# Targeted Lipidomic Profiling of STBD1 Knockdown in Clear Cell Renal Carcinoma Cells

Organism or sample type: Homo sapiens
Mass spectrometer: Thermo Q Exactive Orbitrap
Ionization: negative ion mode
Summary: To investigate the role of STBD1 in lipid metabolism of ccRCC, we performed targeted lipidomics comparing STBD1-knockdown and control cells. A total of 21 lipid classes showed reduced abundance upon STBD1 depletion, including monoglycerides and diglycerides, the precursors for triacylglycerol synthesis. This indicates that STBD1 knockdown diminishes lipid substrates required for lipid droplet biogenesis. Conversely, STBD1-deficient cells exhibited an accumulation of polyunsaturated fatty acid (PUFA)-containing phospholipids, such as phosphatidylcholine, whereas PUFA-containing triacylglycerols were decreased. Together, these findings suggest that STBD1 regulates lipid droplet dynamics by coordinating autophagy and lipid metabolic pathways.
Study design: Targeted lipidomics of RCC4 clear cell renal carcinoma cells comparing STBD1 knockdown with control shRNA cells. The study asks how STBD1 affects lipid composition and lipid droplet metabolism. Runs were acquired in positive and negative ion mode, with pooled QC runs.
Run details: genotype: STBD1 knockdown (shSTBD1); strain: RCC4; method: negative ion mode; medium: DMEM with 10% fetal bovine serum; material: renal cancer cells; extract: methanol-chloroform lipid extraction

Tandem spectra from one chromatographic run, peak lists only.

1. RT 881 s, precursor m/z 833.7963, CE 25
productMz = { 385.085,77.988,95.029,76.995 };
rel_int = { 999,802,781,764 };

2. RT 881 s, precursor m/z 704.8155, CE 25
productMz = { 579.466,228.903,102.955,296.889,127.929,112.983,83.033,352.176 };
rel_int = { 999,772,714,669,368,366,363,302 };

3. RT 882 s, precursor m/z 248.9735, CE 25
productMz = { 248.973,112.984 };
rel_int = { 999,19 };

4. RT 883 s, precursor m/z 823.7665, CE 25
productMz = { 97.481,820.669,261.506,432.113,370.648,94.198,311.680,117.427,97.475 };
rel_int = { 999,890,838,743,732,714,679,657,649 };

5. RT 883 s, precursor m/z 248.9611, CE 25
productMz = { 112.984 };
rel_int = { 999 };

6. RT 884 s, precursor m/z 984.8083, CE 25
productMz = { 255.234,538.524,848.191,112.984,373.964,264.167,376.391 };
rel_int = { 999,277,213,208,204,184,182 };

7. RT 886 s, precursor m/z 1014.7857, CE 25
productMz = { 329.248,1014.778,303.230,281.249,678.985,664.765,352.773,253.157,97.102,104.104,580.675 };
rel_int = { 999,739,425,358,324,285,278,258,255,254,249 };

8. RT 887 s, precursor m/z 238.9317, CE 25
productMz = { 102.956,195.139,112.984 };
rel_int = { 999,111,93 };

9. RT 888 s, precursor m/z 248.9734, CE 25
productMz = { 248.973,112.984 };
rel_int = { 999,23 };

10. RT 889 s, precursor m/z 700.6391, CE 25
productMz = { 405.450,383.708,413.278,115.133,86.056 };
rel_int = { 999,864,816,740,689 };

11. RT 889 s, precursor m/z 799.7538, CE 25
productMz = { 241.217,219.059,141.815,267.011,111.975 };
rel_int = { 999,491,456,380,356 };

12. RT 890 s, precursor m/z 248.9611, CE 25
productMz = { 112.984 };
rel_int = { 999 };

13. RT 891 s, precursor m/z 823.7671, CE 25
productMz = { 627.090,363.421,511.423,224.204,352.704,138.921 };
rel_int = { 999,964,863,854,823,745 };

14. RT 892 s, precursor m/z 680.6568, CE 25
productMz = { 645.542,564.199,80.085,101.059,193.012 };
rel_int = { 999,910,759,757,741 };

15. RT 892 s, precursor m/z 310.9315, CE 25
productMz = { 174.955,149.097,146.960,293.212,218.278 };
rel_int = { 999,208,96,61,54 };

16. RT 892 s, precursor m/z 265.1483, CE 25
productMz = { 265.148,219.846,96.958,116.954,179.906,90.069 };
rel_int = { 999,129,88,66,53,51 };

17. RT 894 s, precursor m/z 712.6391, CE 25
productMz = { 304.913,645.158,140.979,598.571,170.089,167.848 };
rel_int = { 999,896,818,706,668,641 };

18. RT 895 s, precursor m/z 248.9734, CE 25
productMz = { 248.973,112.984 };
rel_int = { 999,24 };

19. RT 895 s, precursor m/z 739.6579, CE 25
productMz = { 457.772,527.318,230.820,330.896 };
rel_int = { 999,918,829,815 };

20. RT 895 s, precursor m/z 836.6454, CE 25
productMz = { 115.919,158.975,100.932,379.024,481.842,554.301 };
rel_int = { 999,880,374,57,56,54 };

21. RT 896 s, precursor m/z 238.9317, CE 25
productMz = { 102.956,112.984,195.139,104.013 };
rel_int = { 999,98,71,43 };

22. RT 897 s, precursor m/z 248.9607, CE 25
productMz = { 112.984 };
rel_int = { 999 };

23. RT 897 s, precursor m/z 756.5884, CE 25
productMz = { 78.917,574.283,78.028,381.303,450.159 };
rel_int = { 999,67,59,58,58 };

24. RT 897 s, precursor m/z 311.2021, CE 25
productMz = { 311.200,174.955,149.096,146.960,167.978,107.918 };
rel_int = { 999,577,183,90,47,40 };

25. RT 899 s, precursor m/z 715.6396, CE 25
productMz = { 435.223,635.549,114.129,377.949 };
rel_int = { 999,956,945,917 };

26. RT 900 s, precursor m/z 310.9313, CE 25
productMz = { 174.955,149.096,97.477,185.659,174.341,78.566 };
rel_int = { 999,245,218,55,51,50 };

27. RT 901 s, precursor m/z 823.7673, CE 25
productMz = { 507.390,571.387,498.515,728.736,231.812,472.097,110.036 };
rel_int = { 999,964,932,846,810,786,747 };

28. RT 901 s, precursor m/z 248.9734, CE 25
productMz = { 248.973,112.984 };
rel_int = { 999,22 };

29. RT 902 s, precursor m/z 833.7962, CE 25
productMz = { 83.276,98.111,122.589 };
rel_int = { 999,947,921 };

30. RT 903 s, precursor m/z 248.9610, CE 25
productMz = { 112.984 };
rel_int = { 999 };

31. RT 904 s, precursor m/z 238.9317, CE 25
productMz = { 102.956,195.139,112.984,233.262,153.961 };
rel_int = { 999,94,70,50,47 };

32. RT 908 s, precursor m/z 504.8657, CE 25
productMz = { 232.914,174.955,164.926,166.919 };
rel_int = { 999,960,875,370 };

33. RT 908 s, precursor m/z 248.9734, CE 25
productMz = { 248.973,112.984 };
rel_int = { 999,23 };

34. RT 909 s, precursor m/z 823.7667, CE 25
productMz = { 97.480,399.679,79.067,490.390 };
rel_int = { 999,677,612,534 };

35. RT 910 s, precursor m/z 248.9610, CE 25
productMz = { 112.984 };
rel_int = { 999 };

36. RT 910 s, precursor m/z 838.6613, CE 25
productMz = { 115.919,158.975,100.932,442.840,119.058 };
rel_int = { 999,747,403,142,135 };

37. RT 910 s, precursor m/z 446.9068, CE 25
productMz = { 174.956,242.943,97.481,97.475,109.330,76.459,325.283,246.482 };
rel_int = { 999,271,240,129,123,105,102,95 };

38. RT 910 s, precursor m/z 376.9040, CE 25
productMz = { 104.952,118.612,78.300,76.380,123.309,146.685,340.801 };
rel_int = { 999,286,278,260,244,239,233 };

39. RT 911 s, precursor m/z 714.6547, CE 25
productMz = { 238.932,102.955,306.920,310.010,146.915,184.823,102.944 };
rel_int = { 999,732,559,277,254,247,221 };

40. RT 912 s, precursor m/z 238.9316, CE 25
productMz = { 102.955,112.984 };
rel_int = { 999,63 };

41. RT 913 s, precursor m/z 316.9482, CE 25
productMz = { 112.984,180.972,97.481,97.475 };
rel_int = { 999,53,35,31 };

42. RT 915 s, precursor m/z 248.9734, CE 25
productMz = { 248.973,112.984 };
rel_int = { 999,21 };

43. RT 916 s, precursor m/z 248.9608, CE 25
productMz = { 112.984 };
rel_int = { 999 };

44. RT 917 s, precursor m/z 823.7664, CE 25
productMz = { 459.934,348.168,157.067,163.853 };
rel_int = { 999,996,943,853 };

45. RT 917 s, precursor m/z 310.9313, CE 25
productMz = { 174.955,149.096,146.960 };
rel_int = { 999,217,67 };

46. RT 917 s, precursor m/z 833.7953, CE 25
productMz = { 97.480,97.474,90.149,79.486,302.600,252.173,90.561 };
rel_int = { 999,773,440,416,404,383,360 };

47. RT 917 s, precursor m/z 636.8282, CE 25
productMz = { 238.932,102.955,228.903,579.473,296.890,92.926,555.540,108.075,210.802,393.915,579.388,579.354 };
rel_int = { 999,940,932,906,854,620,399,382,380,367,354,324 };

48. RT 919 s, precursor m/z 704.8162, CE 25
productMz = { 228.903,102.955,430.495,92.926,296.890,238.931,139.844,566.734,513.184 };
rel_int = { 999,903,789,721,717,695,586,575,538 };

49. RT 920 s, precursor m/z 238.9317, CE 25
productMz = { 102.956,112.984,195.139,135.046,186.860,76.001 };
rel_int = { 999,120,72,44,44,40 };

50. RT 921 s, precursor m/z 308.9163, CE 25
productMz = { 104.952,112.984,220.854,237.822,102.955 };
rel_int = { 999,162,160,111,97 };

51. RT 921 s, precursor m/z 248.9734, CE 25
productMz = { 248.973,112.984 };
rel_int = { 999,22 };

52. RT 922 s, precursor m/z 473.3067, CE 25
productMz = { 97.477,101.619,193.454,189.590,258.632,240.469,295.541,117.646 };
rel_int = { 999,857,689,667,634,621,598,570 };

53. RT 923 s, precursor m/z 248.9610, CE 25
productMz = { 112.984 };
rel_int = { 999 };

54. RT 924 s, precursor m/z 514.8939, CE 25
productMz = { 174.955,242.944,97.476,266.400,76.776,97.481,96.779,140.481,82.162 };
rel_int = { 999,568,319,198,195,190,181,176,166 };

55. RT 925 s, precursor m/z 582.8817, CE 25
productMz = { 97.480,97.474,174.955,181.608,117.692,81.843,413.750,162.876,115.614,104.758 };
rel_int = { 999,473,457,254,248,213,213,204,202,195 };

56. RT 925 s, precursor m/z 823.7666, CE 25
productMz = { 300.916,310.938,421.115,438.740,356.669,178.068 };
rel_int = { 999,946,901,831,759,736 };

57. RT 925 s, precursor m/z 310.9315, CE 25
productMz = { 174.955,149.097,293.215,255.184,277.162 };
rel_int = { 999,239,90,61,61 };

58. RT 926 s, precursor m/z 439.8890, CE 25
productMz = { 235.925,109.033,85.010,308.178 };
rel_int = { 999,446,438,416 };

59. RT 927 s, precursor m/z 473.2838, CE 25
productMz = { 473.286,97.479,168.258,245.681,121.835 };
rel_int = { 999,99,87,79,77 };

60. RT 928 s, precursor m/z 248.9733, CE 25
productMz = { 248.973,112.984 };
rel_int = { 999,22 };

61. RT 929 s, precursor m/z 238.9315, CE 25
productMz = { 102.956,195.138,112.984,188.876,92.926,115.882,154.049 };
rel_int = { 999,93,92,44,43,43,38 };

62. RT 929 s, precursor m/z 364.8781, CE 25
productMz = { 92.926,102.955,100.949,354.817,261.300,176.108 };
rel_int = { 999,436,239,203,201,199 };

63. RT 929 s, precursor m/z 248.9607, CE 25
productMz = { 112.984 };
rel_int = { 999 };

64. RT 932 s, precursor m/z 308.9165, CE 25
productMz = { 104.953,255.075,247.218,163.208,195.136 };
rel_int = { 999,106,106,105,101 };

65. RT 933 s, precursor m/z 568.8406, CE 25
productMz = { 97.480,97.473,228.902,230.178,92.926,144.674,241.551 };
rel_int = { 999,213,164,131,128,102,101 };

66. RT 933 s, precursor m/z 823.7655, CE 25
productMz = { 97.478,78.824,126.412,243.118 };
rel_int = { 999,663,585,583 };

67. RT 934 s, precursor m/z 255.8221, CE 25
productMz = { 219.845,97.475,97.482,119.945,207.604,104.261,76.008,121.682,187.468 };
rel_int = { 999,117,114,110,62,57,56,56,55 };

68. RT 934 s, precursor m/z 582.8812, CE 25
productMz = { 97.477,174.956,315.494,242.942,110.509,386.479,349.639,111.588,132.236,85.856 };
rel_int = { 999,388,264,244,234,233,233,220,207,198 };

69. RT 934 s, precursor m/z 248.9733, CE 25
productMz = { 248.973,112.984 };
rel_int = { 999,19 };

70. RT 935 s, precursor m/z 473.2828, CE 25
productMz = { 473.283,119.980,89.092,161.827 };
rel_int = { 999,66,59,58 };

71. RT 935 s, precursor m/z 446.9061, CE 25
productMz = { 174.955,242.944,97.477,135.275,81.557,288.994,86.566 };
rel_int = { 999,278,171,123,111,101,100 };

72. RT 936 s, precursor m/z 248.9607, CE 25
productMz = { 112.984 };
rel_int = { 999 };

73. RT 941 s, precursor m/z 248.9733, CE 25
productMz = { 248.973,112.984 };
rel_int = { 999,25 };

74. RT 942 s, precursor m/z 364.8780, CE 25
productMz = { 92.926,97.479,102.955,119.272,115.786,228.903,124.730,103.288 };
rel_int = { 999,869,657,267,249,242,227,216 };
